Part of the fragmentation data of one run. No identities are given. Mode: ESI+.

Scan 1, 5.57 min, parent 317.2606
m/e       height
===================
299.255   0.12
298.303   0.07
297.298   0.10
282.241   0.08
281.250   0.11
279.302   0.08
279.231   0.12
275.075   0.08
267.291   0.07
263.234   0.12
253.250   0.18
234.076   0.09
211.101   0.07
170.122   0.07
167.144   0.07
167.109   0.07
165.163   0.10
165.126   0.07
163.147   0.13
155.143   0.10
153.122   0.06
151.109   0.07
150.063   0.29
149.059   1.00
141.130   0.07
141.091   0.08
139.150   0.08
137.134   0.08
123.119   0.12
121.100   0.07
112.118   0.09
111.116   0.12
109.099   0.11
107.088   0.06
105.033   0.33
95.087    0.11

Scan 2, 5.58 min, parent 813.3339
m/e       height
===================
811.394   0.48
811.345   0.35
781.450   0.37
732.351   0.46
722.591   0.32
716.895   0.32
596.317   0.33
594.318   0.33
513.249   0.40
453.220   0.59
429.912   0.32
393.199   0.42
392.898   0.32
353.961   0.34
349.215   0.32
311.202   0.51
297.043   0.33
252.182   0.32
251.179   1.00
248.165   0.30
243.139   0.30
217.120   0.39
209.133   0.53
197.128   0.51
195.118   0.59
185.136   0.46
177.092   0.39
173.138   0.33
171.117   0.46
167.082   0.33
166.075   0.30
158.110   0.34
134.064   0.32
131.086   0.44
125.098   0.44
108.087   0.47

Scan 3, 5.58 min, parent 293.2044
m/e       height
===================
291.197   0.34
291.155   0.19
278.283   0.20
277.222   0.23
275.200   0.56
268.129   0.21
263.123   0.21
251.123   0.20
247.207   0.29
247.167   0.19
224.134   0.28
223.132   1.00
211.136   0.21
209.110   0.19
205.117   0.22
201.129   0.19
199.146   0.19
169.153   0.19
163.112   0.31
163.069   0.19
151.110   0.45
147.082   0.19
143.106   0.21
141.127   0.24
139.110   0.22
131.086   0.20
123.116   0.25
121.101   0.19
121.063   0.25
111.076   0.24
108.055   0.22
107.053   0.23
104.999   0.20
102.044   0.19
95.051    0.24
91.052    0.21

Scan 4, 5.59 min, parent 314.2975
m/e       height
===================
312.323   0.08
299.250   0.03
298.305   0.03
297.295   0.05
297.183   0.04
296.291   0.25
294.216   0.09
285.157   0.04
282.274   0.03
281.153   0.04
279.229   0.03
278.285   0.03
277.215   0.07
274.110   0.03
266.283   0.06
258.167   0.03
257.213   0.03
253.144   0.04
251.196   0.03
249.218   0.04
241.087   0.03
235.136   0.05
228.023   0.04
225.220   0.03
219.214   0.03
203.173   0.03
171.119   0.03
151.077   0.04
150.128   0.04
150.061   0.04
149.059   1.00
141.967   0.03
105.032   0.20
103.886   0.03
97.102    0.03
95.048    0.03

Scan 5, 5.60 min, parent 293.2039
m/e       height
===================
291.194   0.10
278.286   0.06
276.200   0.06
275.200   0.40
275.166   0.09
260.129   0.06
259.197   0.06
257.188   0.12
247.204   0.10
233.092   0.05
219.138   0.05
198.986   0.05
185.135   0.06
180.137   0.06
177.127   0.27
167.114   0.07
163.113   0.15
162.097   0.05
161.097   0.07
159.113   0.13
153.090   0.05
152.115   0.12
151.110   1.00
147.119   0.07
147.077   0.06
146.119   0.05
143.082   0.05
141.089   0.11
137.094   0.06
132.087   0.05
127.108   0.05
122.068   0.09
120.051   0.05
99.080    0.05
95.085    0.09
95.049    0.05

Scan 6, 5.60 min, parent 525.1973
m/e       height
===================
522.574   0.70
509.349   0.95
499.201   0.62
491.357   0.65
489.356   0.68
473.359   1.00
471.333   0.62
456.755   0.62
403.167   0.62
397.688   0.81
373.686   0.92
357.143   0.68
351.731   0.65
337.672   0.62
331.240   0.68
312.687   0.68
311.911   0.59
311.191   0.62
296.241   0.57
268.145   0.59
264.166   0.68
263.158   0.62
252.141   0.57
227.141   0.70
224.175   0.84
209.147   0.65
209.087   0.59
201.127   0.65
200.152   0.78
195.104   0.73
160.071   0.62
139.113   0.78
135.083   0.62
131.080   0.57
105.037   0.76
99.083    0.62

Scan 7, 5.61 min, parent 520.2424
m/e       height
===================
518.306   0.14
517.295   0.17
507.490   0.10
505.231   0.09
504.302   0.09
503.225   0.29
498.474   0.11
485.321   0.12
369.131   0.14
364.174   0.09
361.179   0.10
323.145   0.17
318.142   0.09
287.131   0.09
279.156   0.09
265.102   0.35
254.173   0.09
247.138   0.16
239.168   0.09
239.130   0.15
223.135   0.10
222.112   0.14
221.116   0.23
209.127   0.09
207.062   0.09
193.132   0.09
181.088   0.09
175.142   0.10
171.103   0.09
164.077   0.33
163.075   1.00
149.025   0.20
121.090   0.09
117.091   0.47
106.039   0.09
105.032   0.33

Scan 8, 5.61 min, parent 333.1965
m/e       height
===================
333.198   0.09
331.210   0.03
331.174   0.03
323.666   0.03
321.132   0.03
315.190   0.07
297.241   0.02
296.265   0.04
296.166   0.03
279.229   0.08
269.025   0.03
261.220   0.03
251.234   0.03
223.061   0.03
221.105   0.03
211.150   0.03
209.156   0.04
199.135   0.03
185.151   0.03
183.148   0.03
175.148   0.03
159.100   0.03
150.060   0.13
149.059   1.00
143.106   0.02
141.129   0.04
139.108   0.03
135.125   0.03
126.101   0.03
109.101   0.06
106.034   0.03
105.033   0.35

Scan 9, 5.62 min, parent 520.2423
m/e       height
===================
518.324   0.06
517.318   0.06
503.327   0.08
502.333   0.14
467.354   0.06
369.127   0.12
341.199   0.07
339.171   0.07
339.109   0.07
318.207   0.07
279.176   0.07
267.001   0.07
266.108   0.06
265.106   0.15
243.129   0.07
231.138   0.06
227.126   0.09
222.125   0.08
221.118   0.23
209.153   0.10
184.071   0.35
173.997   0.06
164.080   0.16
163.075   1.00
155.108   0.07
125.095   0.07
124.999   0.26
118.099   0.07
117.090   0.34
117.066   0.08
108.086   0.07
105.033   0.26
104.106   0.10
101.008   0.06
98.984    0.08
97.102    0.07

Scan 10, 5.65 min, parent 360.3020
m/e       height
===================
358.343   0.07
344.236   0.07
339.157   0.09
336.934   0.07
328.687   0.07
325.196   0.08
319.179   0.06
282.278   0.06
280.237   0.07
275.201   0.06
268.269   0.06
263.230   0.08
261.172   0.06
254.218   0.06
245.066   0.07
233.110   0.07
229.165   0.06
223.141   0.06
209.116   0.06
204.985   0.06
204.132   0.06
179.080   0.08
177.087   0.07
165.131   0.06
164.079   0.20
163.075   1.00
163.032   0.06
149.131   0.08
141.089   0.06
127.074   0.06
125.056   0.07
122.077   0.09
106.072   0.06
105.034   0.39
104.068   0.07
91.054    0.07

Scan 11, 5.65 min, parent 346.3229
m/e       height
===================
344.197   0.14
330.314   0.12
329.324   0.22
328.322   1.00
328.254   0.13
311.315   0.35
310.308   0.36
309.246   0.16
305.213   0.12
303.188   0.15
292.300   0.14
292.269   0.13
282.312   0.12
275.270   0.12
265.052   0.13
263.072   0.15
229.165   0.13
211.177   0.14
209.133   0.12
207.211   0.13
193.157   0.14
191.145   0.13
177.158   0.15
177.087   0.12
173.094   0.12
165.081   0.13
163.075   0.26
153.021   0.13
151.114   0.15
151.094   0.13
132.975   0.13
129.016   0.13
113.968   0.18
111.101   0.12
105.069   0.13
105.036   0.18

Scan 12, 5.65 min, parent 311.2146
m/e       height
===================
311.216   0.08
309.219   0.11
298.975   0.05
296.229   0.07
294.213   0.18
294.046   0.06
293.209   1.00
293.160   0.05
292.218   0.08
291.220   0.07
290.067   0.06
284.181   0.06
273.153   0.05
272.231   0.06
271.159   0.05
265.198   0.05
255.866   0.06
251.152   0.05
224.125   0.06
223.129   0.06
218.203   0.06
212.132   0.06
211.171   0.05
211.138   0.05
193.117   0.11
192.042   0.06
177.121   0.06
167.071   0.05
163.149   0.05
149.131   0.05
149.056   0.06
149.019   0.05
135.076   0.05
133.101   0.06
130.072   0.06
126.092   0.06

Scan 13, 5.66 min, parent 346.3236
m/e       height
===================
335.192   0.09
335.159   0.10
329.321   0.45
328.320   1.00
326.272   0.09
321.039   0.08
316.280   0.08
311.309   0.20
311.218   0.15
310.308   0.34
303.149   0.08
298.304   0.08
275.122   0.09
273.257   0.10
247.240   0.08
247.170   0.10
217.106   0.11
209.185   0.08
201.146   0.09
194.979   0.08
187.060   0.08
164.077   0.52
163.076   0.98
156.094   0.09
155.104   0.09
149.059   0.46
147.120   0.08
143.065   0.09
137.094   0.09
123.078   0.11
122.099   0.09
119.046   0.09
107.085   0.17
106.037   0.13
105.032   0.09
95.089    0.08

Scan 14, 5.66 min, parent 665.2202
m/e       height
===================
663.374   0.06
662.417   0.05
627.445   0.04
559.223   0.05
543.945   0.05
499.292   0.04
469.346   0.05
433.245   0.04
411.279   0.04
352.120   0.19
351.119   1.00
349.111   0.05
338.102   0.06
337.244   0.04
337.104   0.44
323.120   0.04
321.250   0.04
319.144   0.06
317.211   0.05
304.123   0.04
280.200   0.04
265.181   0.04
265.010   0.04
261.153   0.04
257.082   0.05
227.138   0.05
210.155   0.04
187.082   0.04
173.093   0.04
156.084   0.04
143.109   0.04
135.085   0.04
125.094   0.04
99.046    0.04
97.102    0.05
93.051    0.04

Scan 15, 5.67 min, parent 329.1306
m/e       height
===================
327.329   0.08
327.257   0.05
320.157   0.05
297.293   0.04
295.224   0.05
293.212   0.16
291.194   0.04
286.279   0.13
284.785   0.06
282.916   0.05
276.227   0.05
276.198   0.04
268.273   0.07
265.181   0.05
263.188   0.05
247.201   0.05
227.114   0.04
223.177   0.04
223.132   0.05
185.146   0.04
183.138   0.04
165.090   0.05
164.078   0.09
163.074   0.35
150.059   0.04
149.060   1.00
143.104   0.05
140.116   0.04
121.106   0.06
120.051   0.06
119.051   0.24
118.073   0.05
109.097   0.05
105.033   0.29
104.058   0.05
91.054    0.05

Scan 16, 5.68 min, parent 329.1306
m/e       height
===================
303.288   0.05
296.305   0.05
295.226   0.06
293.209   0.13
286.280   0.12
279.914   0.05
263.087   0.05
241.084   0.05
231.213   0.05
225.168   0.05
211.165   0.05
210.071   0.06
205.136   0.05
164.079   0.10
163.075   0.43
161.100   0.06
158.082   0.05
155.109   0.05
153.122   0.05
153.085   0.05
150.062   0.14
149.095   0.05
149.060   1.00
145.094   0.05
135.085   0.05
133.062   0.05
123.115   0.05
121.101   0.05
120.051   0.05
119.049   0.22
111.043   0.05
106.041   0.05
105.032   0.23
103.077   0.05
103.042   0.06
91.052    0.08

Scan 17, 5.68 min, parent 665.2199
m/e       height
===================
663.417   0.07
663.362   0.06
648.384   0.05
588.719   0.05
588.675   0.05
576.587   0.05
568.116   0.04
550.246   0.04
483.300   0.04
479.281   0.05
435.329   0.04
427.195   0.05
401.221   0.05
353.125   0.07
352.120   0.17
351.118   1.00
343.104   0.05
341.251   0.05
338.108   0.17
337.102   0.66
336.698   0.05
333.197   0.05
319.222   0.05
293.173   0.05
281.163   0.05
263.071   0.05
249.112   0.06
213.181   0.04
191.038   0.05
189.127   0.06
169.099   0.04
163.111   0.04
157.101   0.05
143.068   0.04
131.079   0.05
111.078   0.11

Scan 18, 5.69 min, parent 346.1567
m/e       height
===================
328.328   0.06
326.260   0.04
309.178   0.05
308.277   0.04
303.229   0.05
303.187   0.06
287.073   0.05
282.244   0.05
261.108   0.09
241.189   0.05
230.978   0.06
227.123   0.05
216.184   0.05
200.141   0.07
178.168   0.05
173.059   0.05
170.968   0.05
164.078   0.15
163.075   1.00
150.063   0.17
149.059   0.45
148.820   0.04
143.094   0.05
131.085   0.06
127.076   0.05
125.098   0.05
123.078   0.04
122.059   0.05
121.012   0.04
120.053   0.12
119.084   0.05
119.048   0.61
110.976   0.06
109.097   0.05
106.036   0.05
105.031   0.14

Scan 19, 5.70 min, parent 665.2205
m/e       height
===================
662.344   0.03
622.237   0.02
467.061   0.02
464.272   0.03
457.262   0.03
431.038   0.02
423.260   0.02
407.285   0.02
391.335   0.02
370.147   0.02
369.123   0.02
358.072   0.02
353.123   0.04
352.122   0.14
351.120   1.00
338.106   0.20
337.246   0.02
337.104   0.68
334.189   0.02
333.199   0.03
330.206   0.02
306.138   0.02
277.183   0.02
228.125   0.02
226.129   0.02
213.166   0.02
209.081   0.02
185.118   0.04
182.037   0.02
165.092   0.02
163.111   0.02
161.093   0.02
149.073   0.03
133.099   0.02
119.086   0.02
105.036   0.02

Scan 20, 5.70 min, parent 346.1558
m/e       height
===================
340.186   0.04
329.317   0.03
328.333   0.04
328.304   0.03
328.196   0.03
327.214   0.03
323.205   0.04
315.234   0.05
314.169   0.04
313.243   0.04
310.306   0.02
308.179   0.03
305.254   0.03
301.255   0.04
293.255   0.04
293.132   0.04
265.023   0.04
258.125   0.03
219.203   0.04
204.052   0.04
193.049   0.03
173.091   0.04
165.085   0.03
164.077   0.20
163.075   1.00
162.898   0.04
150.062   0.06
149.059   0.80
147.082   0.04
135.085   0.03
120.050   0.05
119.048   0.50
106.036   0.03
105.033   0.17
92.057    0.06
91.054    0.07

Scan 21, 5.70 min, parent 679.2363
m/e       height
===================
677.395   0.03
677.336   0.02
676.398   0.02
648.268   0.03
388.226   0.02
366.140   0.04
365.135   0.19
353.130   0.03
353.082   0.03
352.123   0.21
351.120   1.00
349.204   0.02
348.216   0.03
338.108   0.02
337.103   0.13
160.081   0.02
159.119   0.03
131.085   0.02

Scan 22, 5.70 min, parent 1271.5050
m/e       height
===================
1269.581  0.18
1268.575  0.30
1267.572  0.61
1266.580  0.39
1214.532  0.20
1213.511  0.23
1212.517  0.87
1211.519  0.48
1153.512  0.20
1152.488  0.34
1151.479  0.70
1092.468  0.55
1091.458  1.00
1033.456  0.33
1032.453  0.29
1031.441  0.22
971.427   0.40
912.413   0.28
911.403   0.39
875.618   0.19
853.393   0.20
852.392   0.18
851.373   0.20
771.403   0.28
671.300   0.32
590.316   0.20
529.299   0.26
451.245   0.21
341.223   0.20
325.196   0.22
271.144   0.25
259.149   0.21
258.143   0.19
253.165   0.20
232.115   0.28
217.099   0.29

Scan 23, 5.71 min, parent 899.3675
m/e       height
===================
897.494   0.28
897.383   0.31
896.441   0.41
895.443   0.34
895.384   0.27
849.831   0.28
819.386   0.35
818.396   0.33
600.278   0.32
599.285   0.65
539.255   0.29
480.243   0.39
479.228   0.32
435.250   0.26
351.131   0.58
338.223   0.29
337.215   0.43
336.146   0.32
278.193   0.78
277.191   1.00
236.149   0.26
223.143   0.46
211.148   0.29
209.128   0.28
208.121   0.36
203.090   0.26
197.130   0.55
195.116   0.32
184.081   0.28
163.078   0.26
145.097   0.51
143.085   0.41
141.069   0.31
117.070   0.27
105.068   0.31
95.085    0.30

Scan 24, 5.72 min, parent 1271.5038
m/e       height
===================
1269.564  0.28
1268.595  0.34
1267.578  0.40
1213.515  0.34
1212.513  0.96
1211.519  0.61
1153.479  0.22
1152.488  0.78
1151.493  1.00
1093.477  0.31
1092.457  0.43
1091.469  0.59
1032.447  0.41
1031.446  0.56
971.420   0.50
912.406   0.22
911.397   0.51
852.382   0.23
851.390   0.32
791.362   0.22
589.314   0.82
470.279   0.24
469.272   0.28
258.138   0.24
255.138   0.23
245.134   0.28
239.142   0.31
219.116   0.31
217.098   0.24
207.114   0.42
192.094   0.21
179.090   0.32
157.097   0.30
145.102   0.31
131.085   0.30
119.085   0.41

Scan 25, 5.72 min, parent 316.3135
m/e       height
===================
299.314   0.09
298.304   0.21
295.059   0.03
283.133   0.03
281.303   0.03
280.295   0.06
279.185   0.03
268.306   0.04
254.303   0.03
254.275   0.04
195.171   0.03
183.138   0.04
177.164   0.04
172.077   0.04
150.063   0.20
149.059   1.00
148.123   0.03
142.038   0.04
117.072   0.03
107.061   0.04
106.036   0.03
105.035   0.15
95.087    0.03

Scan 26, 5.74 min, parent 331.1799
m/e       height
===================
329.205   0.04
314.201   0.04
313.271   0.04
312.325   0.04
297.190   0.04
295.154   0.04
277.209   0.04
277.090   0.04
265.136   0.04
260.206   0.05
226.037   0.04
214.099   0.04
196.063   0.04
187.912   0.04
180.062   0.04
163.115   0.04
154.894   0.04
153.019   0.04
152.144   0.05
151.138   0.05
150.062   0.20
149.059   1.00
138.099   0.04
137.136   0.04
135.120   0.04
134.052   0.05
133.059   0.04
125.096   0.07
124.049   0.04
123.116   0.04
119.088   0.05
119.049   0.04
118.995   0.04
111.116   0.04
105.066   0.04
105.033   0.35

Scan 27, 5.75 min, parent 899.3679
m/e       height
===================
897.515   0.65
897.457   0.55
897.408   0.51
896.435   0.67
895.444   0.55
719.338   0.63
659.296   0.59
539.264   1.00
480.238   0.53
479.236   0.78
397.232   0.73
393.232   0.61
375.252   0.51
337.211   0.74
316.241   0.61
284.174   0.47
235.146   0.76
209.137   0.59
207.115   0.92
205.099   0.51
199.112   0.47
197.133   0.78
185.137   0.49
183.114   0.67
181.095   0.47
175.113   0.57
175.074   0.49
174.136   0.51
157.106   0.61
153.073   0.65
147.116   0.80
146.109   0.49
145.098   0.57
131.085   0.67
107.085   0.47
102.060   0.55

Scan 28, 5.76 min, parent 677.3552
m/e       height
===================
675.396   0.12
674.365   0.08
659.423   0.07
644.719   0.07
641.401   0.07
557.367   0.07
517.308   0.09
515.311   0.11
513.365   0.09
485.307   0.08
470.319   0.08
447.168   0.08
405.029   0.08
403.302   0.07
386.715   0.08
369.220   0.08
367.144   0.07
366.138   0.20
365.135   1.00
356.129   0.08
343.153   0.10
338.101   0.12
337.244   0.08
337.103   0.52
335.221   0.11
314.084   0.07
305.188   0.11
281.143   0.07
277.094   0.09
261.124   0.08
239.140   0.07
165.090   0.08
151.075   0.07
109.065   0.07
105.066   0.12
105.038   0.10

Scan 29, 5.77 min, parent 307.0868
m/e       height
===================
305.250   0.07
305.167   0.08
304.296   0.08
292.199   0.14
291.196   1.00
274.176   0.06
273.183   0.14
264.205   0.08
263.200   0.18
261.186   0.10
249.111   0.07
245.189   0.14
227.183   0.06
222.073   0.07
221.108   0.06
209.159   0.06
205.161   0.07
205.124   0.06
191.139   0.11
191.106   0.06
187.106   0.06
173.099   0.06
172.107   0.06
171.101   0.30
165.089   0.17
163.073   0.19
153.088   0.22
151.075   0.08
137.089   0.06
135.079   0.06
129.024   0.06
109.100   0.09
109.027   0.09
105.033   0.10
95.011    0.06
93.072    0.06

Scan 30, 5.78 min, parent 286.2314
m/e       height
===================
271.230   0.06
269.204   0.04
266.283   0.05
253.166   0.05
251.198   0.09
245.071   0.04
244.141   0.06
243.235   0.04
243.114   0.05
235.204   0.07
233.189   0.07
229.219   0.04
217.193   0.06
211.176   0.05
209.124   0.04
207.205   0.04
179.146   0.04
171.113   0.05
167.140   0.05
164.078   0.19
163.074   1.00
162.948   0.05
153.068   0.05
145.097   0.04
145.049   0.04
136.120   0.04
127.076   0.04
125.009   0.04
117.087   0.05
109.101   0.08
106.035   0.14
105.070   0.05
105.033   0.43
103.075   0.04
97.061    0.04
95.086    0.04

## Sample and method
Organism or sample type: Homo sapiens
Acquired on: maXis
Sample: material: skin swab
Dataset: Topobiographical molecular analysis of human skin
